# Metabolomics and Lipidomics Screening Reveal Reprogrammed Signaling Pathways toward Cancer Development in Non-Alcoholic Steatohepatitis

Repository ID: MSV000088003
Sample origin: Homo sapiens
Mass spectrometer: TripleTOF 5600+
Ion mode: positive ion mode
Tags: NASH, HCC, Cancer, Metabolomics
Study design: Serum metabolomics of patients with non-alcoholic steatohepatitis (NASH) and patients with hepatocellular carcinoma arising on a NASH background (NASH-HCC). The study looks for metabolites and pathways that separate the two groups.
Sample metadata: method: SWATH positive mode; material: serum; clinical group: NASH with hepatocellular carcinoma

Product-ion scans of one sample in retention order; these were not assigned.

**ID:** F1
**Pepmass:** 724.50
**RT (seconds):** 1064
# mz;Rel. Int.
349.1389;30
371.1157;34
387.0876;100
388.0952;19
518.3210;16
534.2933;85
535.2945;33
536.2939;24
560.3155;33
561.2940;14
616.1861;15
701.1465;19
701.3818;16
702.3475;22
704.5026;28
706.4875;14
707.4471;14
708.4314;21
709.4050;47
711.3915;15
711.4631;17
713.3942;20
714.4224;18
715.3627;17
719.2142;16
719.2469;20
721.3300;26
722.4195;19
//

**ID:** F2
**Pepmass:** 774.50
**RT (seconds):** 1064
# mz;Rel. Int.
387.0924;21
475.2151;12
518.3282;14
534.2947;100
535.3026;21
536.2915;18
560.3104;32
608.2336;17
616.1777;19
716.3807;16
718.3586;13
750.5078;16
751.4683;26
753.3130;16
753.4708;21
754.4395;26
758.2275;45
759.2098;26
759.4774;19
760.2057;23
760.4343;13
762.2114;13
762.5697;17
763.3965;30
765.4328;16
766.4132;14
769.4970;27
771.4188;24
//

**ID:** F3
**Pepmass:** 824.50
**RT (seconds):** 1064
# mz;Rel. Int.
131.0709;10
475.2258;20
518.3223;43
534.2952;100
535.2971;41
536.3010;10
560.3137;15
566.5157;10
584.3172;10
616.1832;12
802.5270;11
804.5624;10
807.4433;18
810.5411;11
811.4117;11
812.3505;13
812.5820;14
813.4911;13
814.5457;17
815.4644;12
815.7414;10
816.5410;10
817.0425;11
817.4926;11
817.5988;13
819.6603;10
820.5531;14
821.4443;14
//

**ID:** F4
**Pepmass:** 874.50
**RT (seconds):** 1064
# mz;Rel. Int.
371.1242;9
475.2250;14
518.3270;15
522.3434;13
534.2978;100
535.3016;21
536.2932;10
544.3416;15
560.3133;31
584.3113;10
616.1736;13
851.5663;14
852.5392;9
857.6682;15
858.0115;11
858.5332;10
858.9673;12
859.4253;15
859.5005;21
860.4042;11
861.3554;9
863.5399;14
866.5228;11
866.5773;13
868.5266;13
870.5322;9
870.7578;11
871.4755;13
//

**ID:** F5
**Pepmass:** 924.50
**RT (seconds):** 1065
# mz;Rel. Int.
496.3371;11
518.3193;34
534.2911;100
535.3016;32
560.3096;37
561.3170;24
616.1733;18
690.3663;14
694.3692;15
904.4782;14
905.5046;18
906.5861;14
907.2593;17
907.9510;11
908.5368;13
909.2977;11
910.4301;11
910.5789;11
911.4553;15
912.2341;11
914.4640;21
916.5986;11
918.4380;14
919.4963;12
920.4377;11
921.5074;30
922.0177;22
922.4341;17
//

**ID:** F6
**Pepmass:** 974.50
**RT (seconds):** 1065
# mz;Rel. Int.
496.3405;14
518.3190;17
534.2943;64
535.2973;20
560.3206;16
614.1812;13
615.1780;12
616.1764;100
617.1797;34
618.1943;8
694.3652;10
698.3429;7
900.2130;10
916.1522;7
951.9456;8
952.6335;7
954.6369;9
958.1434;12
959.5132;8
962.1702;7
962.2753;11
963.9078;9
964.3058;90
965.2947;69
965.8300;9
966.2927;47
967.3378;9
972.4950;10
//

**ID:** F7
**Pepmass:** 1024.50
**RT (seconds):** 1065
# mz;Rel. Int.
496.3394;15
518.3218;27
534.2957;100
535.2951;28
536.2912;17
544.3439;10
545.3376;17
560.3108;28
1001.1262;10
1002.6635;16
1004.4767;27
1007.5571;14
1008.1089;14
1009.5818;14
1011.5890;15
1012.6877;10
1013.6558;30
1014.5008;19
1014.6616;15
1015.6695;14
1017.6943;42
1018.6978;25
1019.0073;11
1019.5699;25
1019.7208;21
1020.6940;10
1022.5510;9
1022.6670;12
//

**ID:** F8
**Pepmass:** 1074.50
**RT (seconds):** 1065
# mz;Rel. Int.
475.2229;10
518.3196;17
534.2983;100
535.3065;28
536.2947;8
560.3175;31
616.1812;12
1050.5570;8
1051.5958;20
1052.6115;19
1052.9369;8
1054.6113;8
1055.6160;22
1055.7223;12
1058.3748;18
1058.7207;19
1059.6346;11
1061.9559;23
1062.5361;15
1063.7030;14
1064.4238;23
1064.6698;15
1065.4717;10
1066.7043;9
1067.6714;14
1071.7056;15
1072.4993;11
1072.7305;7
//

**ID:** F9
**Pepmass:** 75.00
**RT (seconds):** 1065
# mz;Rel. Int.
51.0243;8
53.0020;19
56.0474;5
58.0286;7
58.0660;3
59.0487;100
60.0459;5
60.0813;6
61.0265;4
61.0404;9
65.0379;5
67.0545;7
69.0429;18
70.0652;10
71.0661;3
72.0800;11
//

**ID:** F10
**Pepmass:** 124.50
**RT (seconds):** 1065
# mz;Rel. Int.
58.0662;60
59.0504;37
59.0735;17
65.0400;29
67.0515;7
72.0816;14
73.0649;37
77.0389;18
78.0444;9
79.0540;13
89.0623;10
91.0549;57
92.0508;9
100.0760;12
103.0564;13
103.9611;6
106.0659;7
108.0821;20
111.0927;8
114.0901;15
115.0558;17
116.0658;7
117.0743;13
118.0870;100
119.0875;57
120.0850;17
121.0295;19
122.0959;19
//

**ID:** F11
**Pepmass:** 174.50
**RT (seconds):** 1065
# mz;Rel. Int.
57.0689;16
59.0481;19
73.0640;44
77.0355;15
79.0525;20
93.0667;29
102.0921;18
103.0470;17
105.0689;22
107.0485;16
129.0669;14
130.0654;20
132.0793;16
133.0630;25
135.0434;40
135.1011;40
137.0886;14
149.0229;65
150.0269;14
151.1138;18
156.0444;19
158.1537;100
162.1110;26
163.0362;29
163.1189;24
164.1213;17
170.0963;15
171.1495;20
//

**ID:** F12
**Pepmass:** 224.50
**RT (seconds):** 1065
# mz;Rel. Int.
67.0554;16
73.0644;13
81.0708;19
91.0536;17
93.0692;18
95.0856;16
117.0659;15
119.0853;20
141.0721;14
145.1019;17
147.0827;15
149.0238;100
150.0273;17
158.0298;16
159.0659;44
165.0546;22
169.0948;16
173.0813;20
177.0558;22
177.1320;18
179.1446;30
205.1151;19
205.1608;94
206.1631;34
211.1806;19
214.0920;16
217.1094;31
220.1795;35
//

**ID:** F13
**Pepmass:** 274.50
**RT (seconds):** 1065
# mz;Rel. Int.
121.0293;3
149.0236;100
150.0271;10
205.0856;5
256.3011;10
270.3178;7
//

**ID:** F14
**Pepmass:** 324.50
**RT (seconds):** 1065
# mz;Rel. Int.
119.0865;9
147.0815;100
148.0850;13
304.3018;15
305.3036;4
//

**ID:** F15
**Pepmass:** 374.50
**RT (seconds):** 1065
# mz;Rel. Int.
112.8944;10
119.0831;9
129.0561;10
147.0789;100
148.0837;26
149.0228;55
149.0855;8
151.0962;8
259.1653;13
266.9990;11
313.2171;9
335.2806;21
336.2981;8
339.1858;8
341.0940;12
349.1388;15
350.1482;8
351.1938;15
353.2425;13
355.0696;14
363.2134;18
365.2065;11
365.2704;11
367.1925;18
369.2386;9
371.1135;23
371.2420;12
371.3166;11
//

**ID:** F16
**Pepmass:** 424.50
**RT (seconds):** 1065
# mz;Rel. Int.
59.0600;28
133.0891;15
147.0787;38
148.0838;14
149.0233;17
151.0969;26
185.1185;30
319.2866;100
320.2872;21
336.3108;33
341.2661;13
357.2391;43
371.2662;28
389.2689;21
397.2870;14
401.3067;24
402.3271;17
403.1410;35
405.3380;14
407.1813;19
407.2720;28
409.1823;17
409.2735;18
411.2526;17
411.3062;25
414.1959;37
416.2201;19
419.3181;18
//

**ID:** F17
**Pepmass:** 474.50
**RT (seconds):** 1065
# mz;Rel. Int.
86.0967;5
104.1063;32
125.0005;8
166.0641;4
184.0735;100
185.0777;14
258.1086;5
313.2741;11
341.0182;4
419.2588;3
429.0882;4
437.3224;5
445.1198;6
447.3470;3
//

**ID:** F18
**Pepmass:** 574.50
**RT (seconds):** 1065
# mz;Rel. Int.
162.9574;8
184.0748;5
441.1049;5
496.3419;6
501.2373;26
502.2494;7
503.2344;4
509.2650;4
518.3339;5
521.2479;3
525.2422;5
555.3265;4
558.2993;4
559.2053;5
559.2984;6
559.4736;5
560.2136;3
560.3134;100
561.3212;43
562.3188;20
563.3168;8
564.3365;3
564.3967;3
567.2713;4
568.3376;10
569.3345;8
570.3531;15
571.3616;8
//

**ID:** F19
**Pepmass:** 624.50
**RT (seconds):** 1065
# mz;Rel. Int.
221.0835;8
281.0531;7
355.0684;31
356.0663;12
357.0682;11
518.3137;7
534.2953;35
535.2992;10
557.1564;10
560.3076;11
603.3707;7
605.3502;9
608.2314;11
608.3010;7
609.3060;9
610.1835;61
611.1860;44
612.1790;26
613.1879;17
614.1861;11
615.1926;11
615.4315;11
616.1759;100
616.4529;9
617.1746;40
618.1797;10
619.3693;8
621.3520;9
//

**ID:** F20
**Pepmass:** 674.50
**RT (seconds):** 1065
# mz;Rel. Int.
147.0780;18
349.1352;12
355.0653;9
429.0852;17
430.0939;14
534.2914;53
535.3004;16
560.3079;12
571.1932;9
614.1685;13
616.1719;100
617.1815;35
653.4293;19
654.1382;36
655.1459;15
655.2999;11
655.3790;16
657.3273;12
659.1678;10
659.3035;10
661.4275;14
662.4481;12
663.4221;13
664.1600;18
665.3812;21
666.3945;11
669.4069;10
671.4577;9
//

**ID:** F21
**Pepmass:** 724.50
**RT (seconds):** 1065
# mz;Rel. Int.
320.7176;17
349.1348;35
371.1199;23
381.2425;20
387.0923;65
388.0939;28
398.2293;21
534.3041;100
560.3239;24
562.2966;21
616.1765;24
617.1730;32
655.1379;22
698.2529;18
701.4313;27
702.3463;24
703.3899;20
704.5070;26
708.3672;18
709.2396;18
709.4170;39
709.4857;18
710.4233;24
713.3223;18
715.3901;18
719.1654;18
719.3468;31
720.5901;22
//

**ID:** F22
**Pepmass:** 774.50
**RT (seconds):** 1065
# mz;Rel. Int.
475.1688;19
534.2974;100
535.2944;31
560.3067;27
616.1707;27
751.4866;22
754.4169;23
755.4071;23
756.4628;28
758.2227;56
759.2087;49
759.5041;20
760.2166;53
761.2103;28
761.5305;16
762.2104;17
762.3518;19
762.4135;19
763.3829;21
764.4667;18
767.5340;21
768.4791;34
769.3352;26
769.4863;27
771.4572;21
772.1415;19
772.2499;21
772.4225;30
//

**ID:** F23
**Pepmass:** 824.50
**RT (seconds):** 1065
# mz;Rel. Int.
475.1490;13
475.2230;11
518.3209;24
534.2902;100
535.2941;36
536.2973;13
560.3126;33
561.3124;19
617.1816;11
629.1592;12
674.4118;12
790.0457;12
803.3519;20
804.5590;40
805.4180;12
805.5645;17
807.4198;12
807.5508;16
810.5988;18
813.5068;12
814.4338;11
815.4649;11
817.2971;14
818.2822;11
818.8358;14
820.5096;18
821.5113;14
822.5082;11
//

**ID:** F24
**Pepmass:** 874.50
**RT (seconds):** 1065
# mz;Rel. Int.
518.3168;18
534.2979;100
535.3052;29
536.3104;16
544.3342;20
560.3151;47
561.3193;27
616.1770;15
678.4135;15
680.4148;14
852.5474;13
853.4067;13
854.5287;21
855.4752;17
856.0441;26
857.5178;21
858.0403;25
859.5171;13
860.3544;15
864.5200;27
865.5002;14
866.3578;15
867.3568;13
867.5273;15
868.5217;29
869.4635;23
871.3743;45
871.4476;13
//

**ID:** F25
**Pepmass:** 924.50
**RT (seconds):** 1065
# mz;Rel. Int.
496.3255;16
518.3237;34
519.3130;15
534.2940;100
535.2850;27
536.2937;28
542.5135;15
560.3090;22
561.3002;16
584.3210;21
616.1711;23
678.3857;22
690.3515;19
701.4233;13
766.3116;26
828.2624;16
902.5022;24
906.2764;29
906.5013;20
908.2313;20
909.2476;15
911.5225;24
912.5439;19
916.0257;19
918.3719;19
920.4998;19
921.5015;19
922.0101;40
//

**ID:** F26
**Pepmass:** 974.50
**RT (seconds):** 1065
# mz;Rel. Int.
496.3351;7
518.3229;14
534.2955;54
535.2999;19
536.3017;9
560.3094;21
616.1788;81
617.1794;30
618.1792;12
900.2170;7
951.5024;10
956.5330;11
958.1648;10
958.5768;12
960.5518;7
961.9929;10
962.3251;9
962.5674;11
963.5260;10
964.1553;11
964.3067;100
964.4662;10
964.6240;8
965.3141;82
966.3174;17
968.6310;9
971.6298;8
972.9531;7
//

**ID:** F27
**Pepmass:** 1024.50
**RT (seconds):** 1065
# mz;Rel. Int.
518.3280;15
522.3628;10
534.2938;100
535.3016;25
560.3122;52
616.1859;12
962.1205;11
990.1108;11
1002.5588;12
1002.7667;17
1003.2442;12
1003.5379;16
1004.2366;12
1004.3773;11
1005.5925;12
1007.5799;14
1008.5927;20
1010.6006;18
1011.4971;13
1011.9149;14
1013.6566;22
1014.6514;24
1016.3647;14
1017.6032;10
1017.6933;38
1018.6552;28
1019.6580;13
1020.5226;24
//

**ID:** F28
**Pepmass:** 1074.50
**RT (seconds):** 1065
# mz;Rel. Int.
518.3116;12
534.2907;100
535.2953;25
536.2926;20
560.3060;35
561.3094;20
616.1695;11
942.1713;12
976.1097;13
1050.3335;20
1052.6801;12
1053.4789;12
1053.9419;12
1054.0978;21
1055.6172;12
1056.6654;12
1056.7404;12
1058.5266;12
1060.6692;12
1061.4512;15
1063.6562;19
1064.9325;12
1065.6001;15
1066.3662;14
1069.4266;17
1069.7770;15
1070.6887;18
1072.7047;19
//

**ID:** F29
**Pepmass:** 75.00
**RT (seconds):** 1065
# mz;Rel. Int.
51.0245;5
53.0029;15
53.0390;12
56.0517;5
58.0314;6
59.0503;100
60.0511;12
60.0814;6
61.0406;11
69.0441;20
70.0643;6
72.0448;6
72.0807;5
73.0633;5
//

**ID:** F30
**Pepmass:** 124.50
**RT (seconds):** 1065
# mz;Rel. Int.
55.0535;9
57.0695;8
58.0290;12
58.0642;65
59.0484;48
59.0706;16
65.0381;29
70.0642;8
72.0797;16
73.0641;24
77.0367;23
79.0521;10
89.0581;8
91.0528;34
92.0507;9
93.0618;9
103.0521;9
104.0610;8
106.0637;8
114.0898;15
115.0530;15
116.0654;8
117.0648;21
118.0857;100
119.0844;55
120.0796;11
121.0291;21
122.0938;20
//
